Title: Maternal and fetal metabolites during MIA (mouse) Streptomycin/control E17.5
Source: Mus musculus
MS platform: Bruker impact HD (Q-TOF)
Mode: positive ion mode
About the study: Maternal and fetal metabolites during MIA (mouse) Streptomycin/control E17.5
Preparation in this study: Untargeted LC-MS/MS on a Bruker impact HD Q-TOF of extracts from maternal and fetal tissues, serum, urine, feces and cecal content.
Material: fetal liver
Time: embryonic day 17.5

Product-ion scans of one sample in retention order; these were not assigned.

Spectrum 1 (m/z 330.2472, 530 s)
84.9582 12
98.9831 11
106.0847 11
109.1021 13
149.0593 14
171.1091 11
199.0260 11
216.1879 9
246.9820 10
252.9519 14
284.2421 16
285.2355 10
293.0619 9
330.2470 100

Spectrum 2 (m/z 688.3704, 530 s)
150.0544 20
166.0500 100
178.0573 18
184.0687 18
196.0592 37
214.0741 28
250.0970 17
341.3033 63
604.3306 27
605.3360 23
634.3310 23
670.3532 54
671.3606 35
688.3647 46

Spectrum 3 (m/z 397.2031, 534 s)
119.0876 46
133.0515 18
135.0798 100
149.0990 23
184.0728 21
199.1080 16
207.0824 28
207.1036 37
239.0008 16
263.1261 30
337.2122 28
343.1979 14
394.7606 22
397.2074 62

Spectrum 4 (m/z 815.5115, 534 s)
124.9994 3
133.0886 4
184.0733 44
243.1196 2
419.1790 4
563.4731 2
567.3100 2
687.3452 2
729.3978 4
811.5731 3
812.5639 6
812.6137 9
813.6121 5
815.5135 100

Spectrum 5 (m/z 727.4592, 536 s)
104.1127 1
184.0739 2
214.1180 1
230.1154 1
248.1845 1
463.2532 2
479.2599 1
495.2435 1
510.7816 1
639.2684 2
640.2885 1
723.4955 1
724.5163 1
727.4612 100

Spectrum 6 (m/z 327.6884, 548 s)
88.0385 13
104.1055 38
141.0316 13
167.0488 12
184.0740 20
195.9481 12
196.9341 12
291.1725 30
299.6749 13
300.1768 16
307.1664 13
311.0423 17
320.1509 15
327.6860 100

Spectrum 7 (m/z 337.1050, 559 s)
125.0181 11
130.9983 10
139.0358 11
152.0979 10
161.0886 13
184.0787 11
278.9734 10
280.9361 10
290.9861 9
307.0205 11
317.2377 9
320.3100 16
335.2159 9
337.1043 100

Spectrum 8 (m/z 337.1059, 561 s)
80.9471 8
116.0337 8
157.0054 8
195.0997 9
203.0643 8
215.0604 9
229.9850 16
288.1217 13
315.0030 13
321.1510 8
321.7036 8
322.2742 8
335.2125 12
337.1057 100

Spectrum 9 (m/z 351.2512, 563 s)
75.0276 9
77.0037 9
167.0253 12
184.0701 9
190.1197 10
230.0974 13
260.0308 12
273.1590 12
299.0163 9
305.8013 12
322.9866 8
329.0409 9
349.4002 12
351.2538 100

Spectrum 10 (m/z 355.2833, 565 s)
75.0263 15
86.0931 12
117.0739 14
131.0899 12
219.1952 13
313.2890 19
324.6871 17
331.2969 22
332.3143 19
333.6512 13
353.0545 13
353.2807 18
353.6856 13
355.2818 100

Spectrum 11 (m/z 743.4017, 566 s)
138.0344 9
169.0444 11
184.0768 92
475.2423 10
600.8998 10
602.0285 10
604.5278 9
632.0233 10
669.0343 10
687.3383 9
726.8495 9
740.8604 12
741.4789 46
743.3998 100

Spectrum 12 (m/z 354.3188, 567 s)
99.0641 39
117.0744 59
149.1008 54
150.0557 42
204.0172 32
233.0539 45
243.0060 34
264.2606 36
313.2874 29
331.2987 100
332.3214 38
349.3312 49
352.2651 74
352.4339 50
